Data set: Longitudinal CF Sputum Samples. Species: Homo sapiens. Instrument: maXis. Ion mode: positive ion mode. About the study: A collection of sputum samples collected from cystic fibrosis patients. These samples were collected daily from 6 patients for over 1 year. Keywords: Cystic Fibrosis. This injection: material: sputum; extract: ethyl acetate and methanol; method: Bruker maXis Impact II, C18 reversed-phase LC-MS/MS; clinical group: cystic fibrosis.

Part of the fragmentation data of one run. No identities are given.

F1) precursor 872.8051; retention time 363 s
101.0675 24
104.0532 15
187.1460 21
189.0740 17
215.1387 33
249.1225 16
306.1446 52
307.1546 18
343.1978 100
344.2015 28
437.2006 19
453.1678 48
454.1745 28
455.1636 43
456.1638 32
462.2486 28
462.3354 22
463.2479 20
575.3345 12
722.4141 15
770.7596 18
771.0797 19
774.9178 13
790.0967 40
790.4387 20
790.7535 23
793.4359 17
795.4371 17
801.0881 22
801.4301 14
802.7507 12
833.7797 30
834.1265 28
866.4504 14
868.4792 15
872.8020 45

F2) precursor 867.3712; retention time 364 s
437.1911 7
453.1655 100
454.1683 18
455.1633 13
817.7090 4

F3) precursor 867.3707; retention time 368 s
437.1959 4
453.1658 100
454.1701 30
455.1714 10

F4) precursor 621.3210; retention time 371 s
136.0733 100
166.0675 43
184.0710 34
186.1229 34
188.0793 29
214.1189 29
249.1544 50
277.1427 26
290.1448 38
356.1914 38
361.2715 58
403.0588 32
411.1367 25
412.2155 29
437.2013 43
450.9030 22
467.1668 23
469.2684 46
474.2541 29
520.3444 39
524.2596 27
545.2420 32
551.1255 26
563.9207 27
568.6508 33
577.9561 46
589.3328 28
601.2971 32
605.0182 33
618.5562 28
621.3241 29

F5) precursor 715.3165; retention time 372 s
136.0760 3
211.2009 4
227.1785 4
237.1149 4
243.1243 4
295.1358 3
360.2130 5
380.1925 3
390.2571 4
425.7596 3
437.1960 4
473.7723 3
519.2561 4
525.0479 4
550.2851 3
557.8402 3
565.7289 3
575.4944 9
575.5722 5
581.2359 4
608.2957 4
619.8411 5
632.3794 5
634.9922 6
637.5728 4
638.2537 4
664.3367 3
667.2963 4
667.6231 5
674.3849 3
686.3115 6
693.7781 6
696.3022 5
709.6358 3
709.9887 3
715.3178 100

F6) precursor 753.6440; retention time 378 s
101.0686 22
104.0526 23
120.0635 27
136.0754 100
184.0728 19
187.1422 72
215.1414 32
265.1183 19
267.1105 12
276.1341 9
283.1304 60
284.1306 22
295.1067 16
343.1974 61
344.1998 25
361.2704 21
362.2758 14
387.2894 13
396.1507 12
414.1662 16
415.1710 10
458.2471 11
461.2507 9
474.3189 9
508.2523 9
513.2394 13
517.7706 8
574.9886 10
632.3466 9
691.1107 10
700.6027 8
741.3864 10
749.6582 10
749.8812 11
750.4289 9
750.5311 10

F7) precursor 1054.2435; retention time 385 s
104.1075 11
130.0477 6
230.1090 5
239.0974 5
342.1625 4
358.1704 100
359.1696 13
439.2404 4
471.2535 12
494.3163 4
504.3067 4
520.3372 14
521.3365 7
524.2803 8
542.3182 25
543.3417 6
585.3286 10
659.3312 7
787.8965 7
825.1716 6
895.8050 4
912.1963 5
912.4303 4
918.9323 8
991.4967 5
999.9531 6
1039.6863 5
1052.1003 4

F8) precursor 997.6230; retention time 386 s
104.1067 5
146.9823 4
184.0721 54
185.0732 12
266.0942 5
274.0903 4
277.0022 4
337.2758 6
368.1546 4
482.3142 7
494.3208 9
502.2823 5
503.3382 5
520.3411 100
520.3961 9
521.3447 38
522.3496 4
542.3143 9
543.3218 7
596.6271 6
656.1675 4
743.4039 6
995.8669 4

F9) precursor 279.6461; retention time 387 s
81.0722 10
86.0940 31
93.0674 12
105.1102 10
110.9727 12
112.9903 23
121.0230 14
125.0009 37
127.0030 10
131.0029 11
133.0647 16
136.9319 14
149.0038 9
151.0391 12
154.9225 11
161.0465 10
162.9413 17
167.0199 12
167.0716 12
181.0244 34
184.0723 100
190.9610 34
198.9669 11
200.9638 12
206.9619 13
216.9747 21
217.1469 11
218.9916 14
227.0485 11
228.9820 9
236.9559 10
240.0985 28
240.9204 11
241.0858 10
244.0270 10
250.1096 11

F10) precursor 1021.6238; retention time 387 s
184.0761 26
520.3369 100
521.3411 26
524.2772 10
542.3096 15
544.3469 8

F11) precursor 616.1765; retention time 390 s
84.0430 4
120.0761 4
121.0978 5
138.0553 7
145.0674 4
168.0646 17
172.1641 4
186.0723 4
216.9070 5
241.1114 5
252.2682 4
257.1208 5
259.0896 4
261.1898 4
264.2659 31
265.2775 6
266.1563 4
280.2599 4
282.2691 7
328.2219 4
337.1996 5
343.1961 11
373.1939 4
473.2043 4
475.2373 5
488.2547 4
513.7986 5
515.8052 4
520.5023 5
543.1312 4
557.1685 37
558.1727 12
597.2336 6
601.1783 4
614.1843 12
616.1747 100

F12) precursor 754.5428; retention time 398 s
86.0930 4
146.9804 5
184.0721 100
200.1378 5
260.1996 8
313.2749 4
361.2750 6
382.2687 21
383.2701 8
459.2430 6
467.3579 8
495.3570 11
496.3409 16
518.3179 12
519.3321 9
754.5434 75

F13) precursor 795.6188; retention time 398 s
184.0733 100
496.3380 46
497.3402 11
498.3515 5
518.3248 6

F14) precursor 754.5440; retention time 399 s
90.0591 4
184.0723 100
260.1978 5
268.2319 5
364.2577 4
382.2661 17
383.2655 5
467.3635 4
495.3503 8
496.3312 5
518.3182 9
519.3270 8
754.5417 54

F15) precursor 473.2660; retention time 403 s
133.0863 4
164.0074 4
195.0084 5
287.1642 4
313.2758 19
353.2661 6
386.9939 7
415.2169 6
433.2303 100

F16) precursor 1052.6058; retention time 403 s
104.1063 5
301.1162 4
313.2692 26
314.2726 7
339.2924 10
340.2946 8
341.2943 7
389.3057 4
393.2360 8
436.2790 22
437.2835 10
454.2918 100
455.2931 28
456.2985 6
458.2724 4
476.2775 7
496.3440 33
497.3380 20
518.3211 12
519.3193 9
524.3000 7
525.3036 15
526.2925 11
527.2915 5
560.2936 5
612.3477 4
615.3209 5
638.3225 4
719.2957 4
830.4432 5
859.4763 4
893.9764 4
959.0272 4
971.5670 4
1014.6216 4

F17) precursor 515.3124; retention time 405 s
104.1057 29
146.9825 9
313.2730 5
459.2466 100
460.2472 9
478.3278 9
485.7733 5
515.3068 14

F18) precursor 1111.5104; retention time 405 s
104.1050 15
143.1152 4
214.1539 3
242.1470 5
313.2725 3
339.2968 3
365.2993 3
417.2326 3
450.2025 3
474.7051 4
494.3477 3
496.3497 12
496.4569 3
498.3525 3
512.3538 5
518.3164 14
519.3246 8
546.2867 4
568.3800 3
586.3613 3
592.3437 3
614.1945 6
616.1708 15
617.1653 7
651.2599 4
755.4680 5
827.9518 5
873.0277 3
977.1877 4
991.6686 7
992.7321 3
997.2474 3
1013.6550 4
1015.7552 4
1109.5142 10
1111.5166 100

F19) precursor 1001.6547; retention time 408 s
184.0722 42
339.2904 5
522.3538 100
523.3541 25
524.3586 7

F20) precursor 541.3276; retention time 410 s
146.9805 42
164.9917 6
184.0728 7
240.0954 7
265.2519 5
339.2884 41
340.2870 7
361.2700 6
372.1828 5
373.1883 4
475.2129 9
485.2624 100
486.2629 8
493.2253 5
511.7892 7
522.5170 4
541.3271 19

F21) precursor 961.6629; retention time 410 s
184.0726 47
339.2902 14
440.3087 16
480.3097 14
481.3086 9
522.3538 100
523.3577 34
524.3629 4
544.3338 7

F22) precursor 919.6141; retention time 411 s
129.1060 4
173.0191 5
184.0646 4
339.2870 46
340.2967 8
346.9566 4
379.2664 6
397.2705 8
419.2591 8
422.3037 20
440.3137 100
441.3131 21
442.3251 6
449.2075 5
462.2960 29
463.3007 11
480.3052 98
481.3124 26
482.3246 8
482.3599 13
518.2042 4
770.3732 4
820.4844 6

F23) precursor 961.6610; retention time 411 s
184.0730 24
339.2889 37
340.2919 10
397.2681 7
419.2551 5
440.3112 24
441.3152 5
462.2962 14
463.3040 5
480.3075 100
481.3102 22
482.3112 5
482.3578 18
483.3609 9
522.3552 35
523.3716 4
524.2696 4

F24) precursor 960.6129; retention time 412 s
184.0730 4
339.2881 28
340.2921 5
438.2952 10
440.3130 4
462.2984 23
463.2998 5
480.3083 100
481.3108 31
482.3596 59
483.3627 14
522.3531 15
523.3608 4

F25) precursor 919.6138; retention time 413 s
266.2852 6
339.2889 39
340.2932 8
420.2828 4
438.2959 59
439.3003 14
440.3064 11
462.2974 20
463.3015 6
480.3076 100
481.3122 24
482.3111 5
482.3581 56
483.3607 11

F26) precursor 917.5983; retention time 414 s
284.2939 4
339.2885 36
340.2924 9
420.2859 5
438.2968 59
439.3003 13
462.2962 29
480.3069 100
481.3115 25
482.3589 64
483.3641 12

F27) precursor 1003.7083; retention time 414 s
104.1060 7
184.0730 4
480.3076 9
482.3589 62
483.3634 15
522.3540 100
523.3574 27
524.3609 6
1003.7057 24

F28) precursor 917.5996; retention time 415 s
104.1052 11
266.2826 5
339.2853 32
340.2884 7
438.2957 35
439.2940 6
462.2878 8
480.3092 67
480.3409 100
481.3146 14
481.3463 19
482.3080 7
482.3593 43
483.3606 10
522.3499 7

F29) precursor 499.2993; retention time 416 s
84.0780 5
104.1065 29
149.0991 5
155.0120 8
161.1260 5
184.0724 100
192.9548 5
228.9715 11
236.9638 5
266.2814 25
267.2814 6
281.1610 12
284.3000 7
290.1544 7
300.0900 5
313.2750 35
314.2845 11
339.2272 5
358.1514 6
361.2723 7
420.2239 7
433.2075 8
437.2517 5
438.2963 7
439.2946 5
443.2542 59
451.2086 12
451.2861 5
452.2110 6
459.2481 49
475.2123 17
477.7798 8
484.2914 5
496.3344 34
497.3501 17
499.2978 12

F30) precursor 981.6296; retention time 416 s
104.1060 20
184.0753 5
459.2468 6
480.3460 11
482.3619 4
485.2686 8
486.2619 5
496.3513 4
502.3245 12
522.3570 17
522.4431 4
544.2659 4
544.3361 100
545.3384 38
546.2831 13
546.3516 8
978.7095 4

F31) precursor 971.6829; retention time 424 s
104.1048 7
264.2678 11
292.2995 5
464.3130 39
465.3220 8
506.3217 11
506.3575 10
507.3308 6
508.2744 10
508.3748 100
509.3780 29
510.3613 32
511.3542 6
612.5998 6
613.6143 5
630.6129 23
631.6215 12
954.7270 6

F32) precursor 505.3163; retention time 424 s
86.0961 4
104.1059 100
124.9987 8
181.0248 5
184.0728 48
334.3092 4
365.3048 32
366.3095 7

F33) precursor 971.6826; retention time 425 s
104.1075 7
173.0198 4
257.1273 4
264.2679 14
282.2726 5
292.2971 6
310.3072 5
365.3009 4
421.2727 4
446.3001 7
464.3117 80
465.3188 17
506.3542 29
507.3634 15
508.2743 14
508.3776 100
509.2830 4
509.3835 18
510.3530 51
612.6067 13
613.5991 6
630.6187 74
631.6196 34
792.6785 5
954.7220 14
955.7225 12

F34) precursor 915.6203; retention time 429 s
86.0950 9
138.9732 7
198.0494 7
215.1389 8
280.2976 7
287.1372 8
290.1823 7
298.3145 8
310.3100 17
358.1732 10
391.3241 6
425.2676 6
435.2968 6
452.3112 87
453.3164 18
454.3039 9
464.3110 100
465.3182 30
474.2963 6
491.2567 6
508.3837 8
509.3806 7
513.4290 9
598.8329 9
612.4052 7
615.8625 6
628.5146 7
655.5585 7
720.3640 9
759.4324 7
855.2055 6
881.2243 8
894.1438 6
910.5132 7
911.7897 9
912.4995 10

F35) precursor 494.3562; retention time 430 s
86.1140 6
104.1080 29
104.1324 5
105.1062 7
124.9996 14
142.0249 7
155.0155 5
184.0728 100
185.0733 9
190.9611 5
240.0990 13
256.1317 5
300.0794 4
322.3124 5
353.3074 28
354.3048 12
359.1830 4
362.2939 4
379.2473 4
411.1683 5
435.2046 6
437.2645 7
479.3333 4
494.3587 38

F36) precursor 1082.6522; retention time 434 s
341.3038 100
342.3073 18
482.3221 67
483.3318 16

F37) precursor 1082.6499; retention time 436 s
341.3049 100
342.3079 16
482.3234 65
483.3265 16
780.5350 4

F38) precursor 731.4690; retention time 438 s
120.0821 7
184.0733 100
185.0763 6
268.2274 13
313.2689 4
339.2889 11
382.2673 22
383.2709 13
392.2918 8
450.3291 6
467.3609 10
495.3560 8
496.3601 5
589.5523 6

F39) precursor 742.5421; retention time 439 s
121.0856 7
135.1262 9
154.1376 6
172.0688 8
184.0717 100
185.0799 8
186.0809 9
264.2711 19
265.2538 12
267.2706 8
274.0950 6
303.1127 6
303.1396 7
308.2958 11
312.2309 8
313.0442 6
337.2641 11
341.3007 13
361.2645 7
365.1962 6
392.7687 8
526.2968 7
540.7416 6
599.4938 9
601.5170 84
602.5229 25
603.5286 9
605.5482 67
605.6211 8
641.0013 6
643.2742 6
646.2926 6
701.3406 10
703.4456 8
714.0484 10
732.9235 7

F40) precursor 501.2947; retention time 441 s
341.3038 14
443.2497 14
461.2625 100
462.2633 5
477.2257 4
